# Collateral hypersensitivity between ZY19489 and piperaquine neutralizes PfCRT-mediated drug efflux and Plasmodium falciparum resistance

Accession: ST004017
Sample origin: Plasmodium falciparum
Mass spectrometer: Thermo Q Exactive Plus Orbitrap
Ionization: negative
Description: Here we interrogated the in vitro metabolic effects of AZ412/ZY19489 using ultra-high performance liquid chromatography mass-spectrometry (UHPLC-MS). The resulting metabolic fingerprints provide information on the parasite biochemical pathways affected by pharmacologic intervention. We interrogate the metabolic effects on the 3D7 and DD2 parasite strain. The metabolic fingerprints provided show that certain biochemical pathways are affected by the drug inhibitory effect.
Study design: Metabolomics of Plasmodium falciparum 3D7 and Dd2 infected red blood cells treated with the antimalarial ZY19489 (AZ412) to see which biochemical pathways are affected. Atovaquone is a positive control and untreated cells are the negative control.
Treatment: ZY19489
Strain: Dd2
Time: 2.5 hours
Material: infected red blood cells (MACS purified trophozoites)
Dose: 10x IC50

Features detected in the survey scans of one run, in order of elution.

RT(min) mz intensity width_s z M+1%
14.12 889.805 6.5e4 9 - -
14.13 174.961 5.2e5 8 - -
14.13 174.982 1.5e5 3 - -
14.13 174.964 1.3e5 9 - -
14.13 174.947 1.1e5 5 - -
14.13 308.979 7.4e4 6 - -
14.14 403.833 5.8e5 27 - -
14.14 189.077 5.3e5 7 1 8
14.14 264.952 1.7e5 8 - -
14.14 282.953 1.3e5 8 - -
14.14 174.943 1.0e5 11 - -
14.14 174.978 8.9e4 10 - -
14.14 174.998 7.9e4 8 - -
14.14 641.323 6.4e4 8 - -
14.15 166.015 8.6e4 6 - -
14.15 288.910 7.6e4 8 - -
14.16 174.987 8.5e4 12 - -
14.17 174.941 2.3e5 4 - -
14.17 161.009 6.6e4 7 - -
14.18 350.912 1.3e5 5 - -
14.18 839.052 8.4e4 6 - -
14.19 918.034 2.3e5 5 1 27
14.19 663.087 1.8e5 6 1 29
14.19 187.061 1.4e5 12 - -
14.19 588.076 9.0e4 6 - -
14.20 742.069 5.8e5 6 1 23
14.20 159.066 3.2e5 27 1 8
14.20 198.077 1.4e5 7 - -
14.20 132.995 1.3e5 8 - -
14.20 284.223 1.2e5 12 - -
14.21 270.135 7.8e4 7 - -
14.22 136.077 2.2e5 15 - -
14.22 166.975 1.1e5 6 - -
14.24 496.943 2.5e5 5 - -
14.24 256.960 1.4e5 69 - -
14.24 617.982 1.1e5 6 - -
14.25 320.979 5.5e5 5 1 7
14.25 442.018 2.8e5 6 1 12
14.25 578.960 1.8e5 6 - -
14.25 174.974 1.5e5 3 - -
14.25 139.040 1.3e5 6 - -
14.25 172.062 8.3e4 8 - -
14.26 215.185 1.9e5 18 - -
14.26 232.046 1.5e5 6 - -
14.27 275.018 2.3e5 5 - -
14.27 174.927 7.5e4 8 - -
14.29 196.939 5.8e5 63 - -
14.29 188.093 1.2e5 8 - -
14.30 174.962 2.2e5 7 - -
14.30 282.953 1.4e5 8 - -
14.30 266.958 1.3e5 5 - -
14.30 168.991 1.2e5 5 - -
14.31 217.016 7.5e4 13 - -
14.32 177.040 2.1e5 8 - -
14.32 248.024 1.4e5 5 - -
14.32 183.978 6.4e4 7 - -
14.33 195.927 1.5e5 6 - -
14.33 175.024 1.2e5 5 - -
14.33 176.917 8.2e4 7 - -
14.34 624.853 2.4e5 6 - -
14.34 370.892 2.2e5 5 - -
14.34 131.994 1.8e5 7 - -
14.34 470.870 1.3e5 8 - -
14.34 546.856 7.5e4 5 - -
14.34 216.910 7.1e4 5 - -
14.35 140.967 2.6e5 5 - -
14.35 294.906 2.0e5 8 - -
14.35 184.974 1.2e5 7 - -
14.35 142.963 9.4e4 7 - -
14.35 202.999 8.3e4 29 - -
14.35 139.971 6.9e4 5 - -
14.36 284.114 1.1e5 6 - -
14.36 204.994 8.2e4 14 - -
14.37 558.065 1.2e5 6 - -
14.38 344.030 1.2e5 5 - -
14.39 199.061 2.1e5 7 - -
14.39 166.966 8.3e4 6 - -
14.39 194.997 7.4e4 6 - -
14.41 396.038 1.7e5 5 - -
14.41 352.900 1.4e5 5 - -
14.41 174.981 7.0e4 11 - -
14.42 176.936 3.3e5 7 - -
14.42 514.953 1.0e5 7 - -
14.43 338.989 3.8e5 7 1 7
14.43 440.133 2.3e5 6 1 20
14.43 137.061 8.8e4 9 - -
14.43 213.113 7.9e4 18 - -
14.44 474.034 2.6e5 5 1 11
14.44 205.072 1.6e5 8 - -
14.44 174.973 1.5e5 7 - -
14.44 173.046 1.2e5 7 - -
14.44 176.926 9.5e4 7 - -
14.45 112.041 1.5e5 7 - -
14.46 174.961 1.5e5 10 - -
14.46 192.971 1.3e5 6 - -
14.46 208.062 8.1e4 6 - -
14.46 256.971 6.7e4 5 - -
14.47 334.958 4.4e5 4 - -
14.47 173.009 3.3e5 5 - -
14.47 203.056 2.5e5 13 1 10
14.47 200.129 2.4e5 14 - -
14.47 260.150 1.8e5 34 1 16
14.47 153.056 1.8e5 9 - -
14.47 518.903 1.3e5 5 - -
14.47 194.967 7.5e4 6 - -
14.47 191.056 6.8e4 7 - -
14.48 174.962 1.0e5 5 - -
14.48 240.124 8.4e4 16 - -
14.50 268.192 1.3e5 13 1 22
14.51 189.077 5.7e5 8 1 9
14.51 156.067 1.1e5 27 - -
14.51 127.077 8.3e4 27 - -
14.53 217.089 7.2e4 9 - -
14.54 168.981 9.5e4 5 - -
14.55 224.057 8.3e4 6 - -
14.56 211.098 3.5e5 7 1 14
14.56 199.098 8.7e4 11 - -
14.57 191.093 6.1e5 8 - -
14.57 161.082 5.4e5 8 1 8
14.57 452.953 1.5e5 5 - -
14.57 179.015 8.0e4 17 - -
14.57 777.952 6.7e4 5 - -
14.58 623.969 8.1e4 6 - -
14.59 448.005 1.0e5 5 - -
14.59 281.122 9.2e4 7 - -
14.59 523.990 8.5e4 5 - -
14.59 133.009 7.8e4 20 - -
14.60 401.016 2.5e5 6 1 11
14.60 218.031 1.6e5 12 - -
14.60 201.094 7.9e4 7 - -
14.60 289.108 6.7e4 7 - -
14.61 153.016 3.6e5 26 - -
14.61 152.019 2.9e5 26 - -
14.61 219.028 1.4e5 11 - -
14.61 194.030 1.2e5 17 - -
14.61 195.027 1.2e5 14 - -
14.61 217.035 9.4e4 12 - -
14.61 221.023 9.4e4 13 - -
14.61 185.046 8.0e4 13 - -
14.61 160.936 6.7e4 29 - -
14.61 183.066 6.5e4 8 - -
14.62 197.023 1.2e5 17 - -
14.64 258.101 6.5e4 5 - -
14.65 189.094 2.5e5 6 1 9
14.65 115.077 2.4e5 5 - -
14.65 303.084 1.0e5 5 - -
14.65 259.097 1.0e5 5 - -
14.65 262.038 1.0e5 11 - -
14.65 251.112 8.5e4 7 - -
14.65 244.119 8.3e4 6 - -
14.65 263.035 7.0e4 11 - -
14.65 261.042 6.5e4 10 - -
14.66 286.239 5.4e5 10 1 17
14.66 217.003 3.4e5 71 - -
14.66 175.061 1.2e5 8 - -
14.66 188.098 7.8e4 5 - -
14.66 174.941 7.1e4 5 - -
14.68 143.032 7.1e4 2 - -
14.69 415.355 3.4e5 12 1 24
14.69 304.079 2.2e5 6 1 11
14.72 199.061 2.6e5 9 1 11
14.72 287.078 1.4e5 4 - -
14.73 317.099 8.1e4 5 - -
14.78 196.976 2.4e5 5 - -
14.78 158.082 1.9e5 14 - -
14.78 182.989 1.5e5 24 - -
14.78 259.166 7.3e4 10 - -
14.79 272.114 3.8e5 6 1 12
14.79 228.124 3.4e5 7 1 12
14.79 410.028 1.2e5 5 - -
14.79 289.068 1.0e5 5 - -
14.80 113.061 6.9e4 9 - -
14.81 305.045 4.2e5 6 1 9
14.81 377.136 7.5e4 5 - -
14.82 157.051 2.9e5 7 1 9
14.82 167.108 8.3e4 8 - -
14.85 196.062 8.7e4 7 - -
14.86 303.084 1.6e5 6 1 14
14.86 127.001 7.7e4 56 - -
14.86 284.114 6.9e4 7 - -
14.88 169.048 9.1e4 48 - -
14.91 355.261 2.6e5 10 1 22
14.92 205.072 2.1e5 7 - -
14.93 226.109 7.5e4 10 - -
14.94 219.087 2.1e5 54 - -
14.94 224.057 6.9e4 5 - -
14.95 172.098 5.9e5 72 - -
14.95 343.140 3.6e5 5 1 19
14.95 300.182 8.3e4 23 - -
14.95 195.030 6.5e4 33 - -
14.96 208.134 5.4e5 9 1 12
14.96 333.112 1.2e5 5 1 20
14.97 457.604 1.8e5 6 2 38
14.98 304.177 1.2e5 23 - -
15.00 217.072 5.5e5 6 1 9
15.00 244.156 1.7e5 17 - -
15.01 270.135 2.3e5 7 1 14
15.01 195.027 2.0e5 30 - -
15.01 261.042 1.2e5 29 - -
15.01 302.161 1.2e5 37 1 21
